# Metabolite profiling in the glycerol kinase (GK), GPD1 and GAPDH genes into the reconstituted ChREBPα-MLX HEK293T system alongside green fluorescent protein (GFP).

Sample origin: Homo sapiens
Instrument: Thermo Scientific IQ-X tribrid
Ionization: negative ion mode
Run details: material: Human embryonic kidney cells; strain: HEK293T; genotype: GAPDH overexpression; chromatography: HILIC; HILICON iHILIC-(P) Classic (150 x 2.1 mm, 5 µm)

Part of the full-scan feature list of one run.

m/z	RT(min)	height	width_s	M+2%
275.088	7.24	6.9e4	9	-
145.051	7.24	6.6e4	12	-
424.127	7.24	6.1e4	8	-
192.088	7.24	5.4e4	9	-
117.039	7.24	3.8e4	10	-
474.109	7.24	3.3e4	8	-
379.105	7.24	2.4e4	8	-
416.141	7.24	2.3e4	6	-
246.020	7.24	2.1e4	6	-
473.162	7.24	2.1e4	8	-
83.014	7.24	1.7e4	22	-
423.130	7.24	1.7e4	6	-
331.151	7.24	1.3e4	10	-
138.056	7.24	1.3e4	10	-
594.182	7.26	1.2e5	8	-
324.087	7.29	1.1e5	7	-
256.076	7.29	9.4e4	9	-
248.023	7.29	3.9e4	9	-
203.104	7.29	2.1e4	7	-
230.067	7.29	1.5e4	9	-
160.949	7.29	1.3e4	18	-
573.127	7.31	2.1e5	6	10
117.019	7.31	2.0e5	10	-
249.055	7.31	1.7e5	7	-
266.088	7.31	1.6e5	6	-
250.093	7.31	1.6e5	6	-
265.148	7.31	1.5e5	21	-
73.029	7.31	1.3e5	6	-
151.013	7.31	1.3e5	7	-
134.895	7.31	1.2e5	7	-
191.020	7.31	1.1e5	12	-
165.019	7.31	1.0e5	19	-
95.980	7.31	9.7e4	18	-
80.965	7.31	7.9e4	16	-
303.033	7.31	7.1e4	7	-
126.031	7.31	6.0e4	18	-
611.083	7.31	5.3e4	6	-
275.054	7.31	5.2e4	6	-
71.515	7.31	4.8e4	7	-
71.516	7.31	4.4e4	9	-
170.997	7.31	4.2e4	18	-
249.109	7.31	4.2e4	7	-
192.018	7.31	4.1e4	6	-
136.892	7.31	3.8e4	7	-
272.054	7.31	3.1e4	6	-
126.056	7.31	3.1e4	27	-
172.958	7.31	3.0e4	18	-
277.051	7.31	3.0e4	4	-
103.999	7.31	2.6e4	16	-
205.072	7.31	2.6e4	9	-
176.044	7.31	2.6e4	6	-
268.104	7.31	2.5e4	6	-
239.140	7.31	2.5e4	21	-
593.144	7.31	2.4e4	6	-
96.045	7.31	2.3e4	10	-
172.098	7.31	2.3e4	24	-
100.986	7.31	2.3e4	6	-
390.034	7.31	2.3e4	6	-
324.016	7.31	2.3e4	6	-
272.150	7.31	2.2e4	22	-
201.040	7.31	2.2e4	19	-
135.945	7.31	2.0e4	27	-
344.110	7.31	2.0e4	12	-
219.051	7.31	2.0e4	12	-
308.186	7.31	1.9e4	9	-
221.067	7.31	1.8e4	12	-
302.055	7.31	1.8e4	7	-
233.067	7.31	1.7e4	10	-
183.041	7.31	1.5e4	6	-
149.994	7.31	1.5e4	30	-
309.171	7.31	1.5e4	9	-
115.076	7.31	1.4e4	16	-
170.082	7.31	1.4e4	9	-
218.013	7.31	1.3e4	7	-
169.062	7.31	1.3e4	16	-
210.931	7.31	1.2e4	14	-
200.056	7.33	1.6e5	10	-
237.124	7.33	1.0e5	9	-
162.023	7.33	9.6e4	9	-
89.037	7.33	8.9e4	6	-
121.029	7.33	8.0e4	25	-
137.036	7.33	7.3e4	9	-
175.061	7.33	7.3e4	7	-
282.065	7.33	7.0e4	7	-
72.009	7.33	5.9e4	9	-
155.059	7.33	5.5e4	7	-
93.046	7.33	5.2e4	7	-
260.023	7.33	5.0e4	9	-
110.072	7.33	4.4e4	6	-
265.019	7.33	4.2e4	7	-
343.091	7.33	3.7e4	6	-
177.040	7.33	3.7e4	13	-
323.087	7.33	3.7e4	6	-
111.009	7.33	3.2e4	12	-
103.040	7.33	3.2e4	13	-
203.056	7.33	3.1e4	12	-
307.034	7.33	3.0e4	7	-
253.987	7.33	2.8e4	6	-
161.036	7.33	2.7e4	6	-
103.004	7.33	2.6e4	7	-
310.125	7.33	2.5e4	9	-
245.125	7.33	2.4e4	7	-
391.147	7.33	2.2e4	9	-
131.091	7.33	2.1e4	41	-
162.077	7.33	2.1e4	6	-
188.093	7.33	1.9e4	9	-
365.051	7.33	1.9e4	6	-
327.181	7.33	1.8e4	7	-
238.109	7.33	1.8e4	7	-
88.259	7.33	1.6e4	9	-
184.061	7.33	1.5e4	15	-
87.822	7.33	1.4e4	9	-
108.057	7.33	1.4e4	6	-
133.014	7.33	1.4e4	18	-
308.092	7.33	1.4e4	7	-
185.057	7.36	5.2e4	12	-
174.077	7.36	3.9e4	12	-
241.012	7.36	2.6e4	7	-
73.791	7.36	2.5e4	7	-
73.792	7.36	1.6e4	7	-
299.087	7.38	1.4e5	7	-
926.255	7.38	1.0e5	6	-
331.555	7.38	9.9e4	9	-
543.163	7.38	3.6e4	6	-
341.150	7.38	2.2e4	6	-
116.900	7.38	1.9e4	22	-
649.303	7.41	2.0e5	6	-
261.132	7.41	1.8e5	6	-
392.201	7.41	1.1e5	6	-
283.114	7.41	1.1e5	7	-
518.234	7.41	8.7e4	6	-
131.059	7.41	7.9e4	7	-
166.039	7.41	7.8e4	7	-
87.045	7.41	6.9e4	9	-
97.028	7.41	5.9e4	6	-
345.143	7.41	4.3e4	7	-
117.056	7.41	3.6e4	9	-
158.057	7.41	3.0e4	9	-
171.066	7.41	2.5e4	12	-
168.036	7.41	2.5e4	7	-
297.108	7.41	2.1e4	6	-
343.995	7.41	1.9e4	12	-
114.067	7.41	1.5e4	7	-
644.267	7.43	2.0e5	6	-
775.337	7.43	1.7e5	6	-
376.101	7.43	1.2e5	9	-
217.119	7.43	8.6e4	7	-
627.254	7.43	7.3e4	6	-
411.165	7.43	6.7e4	7	-
245.078	7.43	4.4e4	13	-
409.105	7.43	4.3e4	6	-
239.082	7.43	3.8e4	6	-
324.094	7.43	3.6e4	7	-
277.038	7.43	3.2e4	6	-
96.791	7.43	1.6e4	6	-
295.093	7.43	1.6e4	15	-
132.041	7.43	1.3e4	6	-
428.109	7.46	1.6e5	6	-
226.048	7.46	1.5e5	7	-
125.001	7.46	1.1e5	6	-
346.127	7.46	8.4e4	7	-
152.996	7.46	7.2e4	7	-
603.158	7.46	6.9e4	6	-
622.217	7.46	6.6e4	6	-
753.287	7.46	6.2e4	4	-
381.110	7.46	5.7e4	6	-
293.099	7.46	5.6e4	7	-
694.248	7.46	5.2e4	6	-
316.116	7.46	5.1e4	10	-
442.125	7.46	3.7e4	6	-
181.027	7.46	2.8e4	6	-
230.019	7.46	2.8e4	7	-
261.064	7.46	2.5e4	7	-
208.962	7.46	2.0e4	7	-
213.017	7.46	1.7e4	7	-
167.012	7.46	1.7e4	6	-
192.988	7.46	1.6e4	7	-
241.072	7.46	1.4e4	6	-
173.057	7.46	1.3e4	10	-
348.060	7.46	1.3e4	6	-
431.091	7.48	4.2e4	6	-
274.104	7.48	1.4e4	10	-
872.263	7.53	2.2e5	6	-
157.062	7.53	2.0e5	14	-
257.078	7.53	1.9e5	4	-
324.087	7.53	1.9e5	4	-
179.046	7.53	1.6e5	6	-
184.002	7.53	1.5e5	13	-
85.004	7.53	1.5e5	13	-
635.142	7.53	1.5e5	9	-
164.072	7.53	1.4e5	14	-
248.973	7.53	1.3e5	6	-
197.057	7.53	1.3e5	6	-
153.532	7.53	1.3e5	7	-
160.007	7.53	1.3e5	7	-
305.044	7.53	1.2e5	7	-
181.071	7.53	1.2e5	7	-
255.233	7.53	1.1e5	6	-
104.035	7.53	1.1e5	6	-
76.771	7.53	1.0e5	6	-
283.264	7.53	1.0e5	6	-
88.004	7.53	9.9e4	13	-
116.959	7.53	9.7e4	6	-
180.066	7.53	9.5e4	13	-
304.665	7.53	9.2e4	6	-
262.086	7.53	9.2e4	6	-
96.977	7.53	8.7e4	13	-
178.051	7.53	8.6e4	6	-
127.015	7.53	8.4e4	7	-
101.061	7.53	8.0e4	6	-
171.077	7.53	7.7e4	6	-
307.497	7.53	7.6e4	4	-
123.045	7.53	7.4e4	6	-
304.061	7.53	7.3e4	6	-
91.040	7.53	7.1e4	7	-
260.088	7.53	6.8e4	6	-
135.045	7.53	6.5e4	9	-
166.054	7.53	6.3e4	6	-
270.812	7.53	6.3e4	6	-
84.009	7.53	6.3e4	14	-
124.040	7.53	6.1e4	13	-
169.098	7.53	6.0e4	6	-
189.054	7.53	5.8e4	4	-
110.025	7.53	5.1e4	13	-
153.036	7.55	1.6e5	7	-
75.009	7.55	1.0e5	13	-
114.902	7.55	8.1e4	41	-
153.067	7.55	8.0e4	9	-
126.031	7.55	6.8e4	22	-
76.770	7.55	2.8e4	7	-
122.025	7.58	2.5e4	13	-
94.030	7.58	2.1e4	16	-
136.042	7.58	2.1e4	12	-
78.967	7.58	1.8e4	17	-
140.047	7.58	1.8e4	13	-
141.067	7.58	1.7e4	10	-
116.035	7.60	1.7e5	10	-
84.045	7.60	1.1e5	13	-
100.040	7.60	7.2e4	13	-
183.018	7.60	5.5e4	13	-
115.040	7.60	5.4e4	13	-
712.139	7.60	4.3e4	10	-
77.970	7.60	3.4e4	12	-
113.055	7.60	3.3e4	26	-
100.077	7.60	3.1e4	9	-
611.144	7.60	2.6e4	10	-
346.030	7.60	2.4e4	10	-
116.900	7.60	2.4e4	10	-
162.041	7.60	2.4e4	7	-
123.056	7.60	2.3e4	13	-
343.126	7.60	2.2e4	9	-
72.993	7.60	2.1e4	13	-
144.601	7.60	2.0e4	6	-
154.087	7.60	2.0e4	12	-
321.088	7.60	1.8e4	12	-
97.030	7.60	1.3e4	10	-
126.020	7.60	1.3e4	9	-
147.043	7.63	1.6e5	12	-
125.036	7.63	1.4e5	12	-
101.072	7.63	1.3e5	9	-
204.051	7.63	8.7e4	9	-
330.071	7.63	8.2e4	9	-
82.030	7.63	7.0e4	12	-
314.097	7.63	6.7e4	9	-
95.025	7.63	5.7e4	12	-
115.051	7.63	5.4e4	9	-
187.072	7.63	5.0e4	9	-
129.032	7.63	3.6e4	9	-
329.087	7.63	3.6e4	6	-
167.044	7.63	3.5e4	12	-
146.514	7.63	3.1e4	7	-
145.580	7.63	3.0e4	9	-
99.056	7.63	3.0e4	12	-
265.083	7.63	2.5e4	9	-
345.035	7.63	2.3e4	14	-
313.113	7.63	1.7e4	7	-
239.077	7.63	1.7e4	7	-
96.009	7.65	1.7e5	13	-
315.081	7.65	1.3e5	7	-
129.019	7.65	6.4e4	13	-
91.030	7.65	6.3e4	17	-
86.025	7.65	5.6e4	12	-
97.041	7.65	4.2e4	13	-
222.044	7.65	3.8e4	9	-
250.093	7.65	3.3e4	7	-
123.902	7.65	2.8e4	10	-
103.053	7.65	2.2e4	7	-
118.992	7.65	2.1e4	13	-
100.004	7.65	1.7e4	20	-
105.997	7.65	1.4e4	9	-
105.002	7.67	8.8e4	6	-
847.111	7.67	7.9e4	4	-
172.025	7.67	5.3e4	6	-
687.106	7.67	5.2e4	4	-
156.066	7.67	4.8e4	9	-
434.123	7.67	3.8e4	7	-
209.013	7.67	2.8e4	6	-
831.138	7.67	2.3e4	6	-
335.075	7.67	2.3e4	6	-
217.083	7.67	2.0e4	10	-
99.020	7.67	1.8e4	9	-
191.002	7.67	1.6e4	7	-
103.004	7.67	1.4e4	9	-
73.567	7.70	5.6e4	6	-
191.056	7.70	5.4e4	7	-
168.028	7.70	4.8e4	15	-
698.078	7.70	4.4e4	9	-
247.039	7.70	3.6e4	7	-
159.030	7.70	3.3e4	7	-
576.030	7.70	2.9e4	9	-
408.011	7.70	1.3e4	7	-
124.007	7.72	2.2e5	4	-
578.009	7.75	3.9e4	9	-
562.035	7.75	1.6e4	6	-
684.083	7.75	1.5e4	6	-
193.018	7.77	3.5e4	7	-
88.042	7.77	3.2e4	15	-
558.064	7.77	1.5e4	12	-
471.105	7.77	1.4e4	7	-
837.149	7.80	1.3e5	7	-
795.138	7.80	3.8e4	6	-
448.168	7.80	2.2e4	7	-
412.032	7.80	2.0e4	7	-
875.105	7.80	1.6e4	6	-
187.025	7.80	1.6e4	15	-
273.966	7.80	1.5e4	10	-
175.038	7.82	1.1e5	7	-
71.014	7.82	9.0e4	12	-
211.997	7.82	5.6e4	7	-
154.012	7.82	5.5e4	6	-
124.007	7.82	5.3e4	6	-
196.023	7.82	5.1e4	7	-
96.993	7.82	4.5e4	10	-
169.986	7.82	3.5e4	6	-
371.071	7.82	3.1e4	6	-
345.034	7.82	2.7e4	6	-
329.060	7.82	2.7e4	7	-
70.030	7.82	2.5e4	10	-
173.434	7.82	2.4e4	10	-
387.045	7.82	2.4e4	6	-
174.650	7.82	2.3e4	10	-
148.044	7.82	1.9e4	15	-
196.073	7.82	1.7e4	7	-
329.030	7.82	1.5e4	6	-
468.129	7.90	2.0e5	10	-
131.035	7.90	1.8e5	8	-
89.021	7.90	5.4e4	13	-
72.009	7.90	5.0e4	12	-
174.060	7.90	3.3e4	10	-
580.121	7.90	3.1e4	7	-
213.017	7.90	3.0e4	10	-
224.023	7.90	1.9e4	6	-
290.088	7.90	1.7e4	6	-
611.144	7.90	1.5e4	12	-
243.098	7.92	1.2e5	9	-
173.009	7.92	1.1e5	6	-
111.009	7.92	7.0e4	9	-
129.019	7.92	3.0e4	15	-
283.105	7.92	2.6e4	9	-
202.036	7.92	1.9e4	6	-
308.099	7.95	2.2e5	8	-
249.985	7.95	2.0e5	6	-
113.024	7.95	2.0e5	6	-
247.093	7.95	1.9e5	6	-
157.014	7.95	1.8e5	6	-
162.041	7.95	1.4e5	6	-
217.083	7.95	1.3e5	6	-
144.067	7.95	1.3e5	8	-
116.960	7.95	1.2e5	8	-
248.973	7.95	1.2e5	6	-
165.019	7.95	1.1e5	8	-
124.007	7.95	1.1e5	6	-
126.905	7.95	9.5e4	8	-
144.030	7.95	9.3e4	8	-
86.025	7.95	9.2e4	8	-
450.173	7.95	8.9e4	6	-
90.986	7.95	8.3e4	6	-
188.056	7.95	8.2e4	8	-
172.958	7.95	8.2e4	6	-
100.040	7.95	7.3e4	8	-
75.009	7.95	6.9e4	8	-
74.026	7.95	6.6e4	8	-
84.045	7.95	6.4e4	8	-
197.012	7.95	5.2e4	8	-
237.124	7.95	4.9e4	8	-
102.038	7.95	4.3e4	6	-
132.868	7.95	4.1e4	8	-
254.698	7.95	4.0e4	8	-
305.045	7.95	4.0e4	6	-
84.009	7.95	4.0e4	8	-
113.038	7.95	3.9e4	6	-
163.007	7.95	3.9e4	6	-
93.035	7.95	3.7e4	8	-
437.961	7.95	3.6e4	6	-
134.865	7.95	3.6e4	8	-
212.075	7.95	3.6e4	6	-
100.986	7.95	3.2e4	8	-
167.997	7.95	3.0e4	5	-
218.067	7.95	2.9e4	6	-
133.014	7.95	2.5e4	8	-
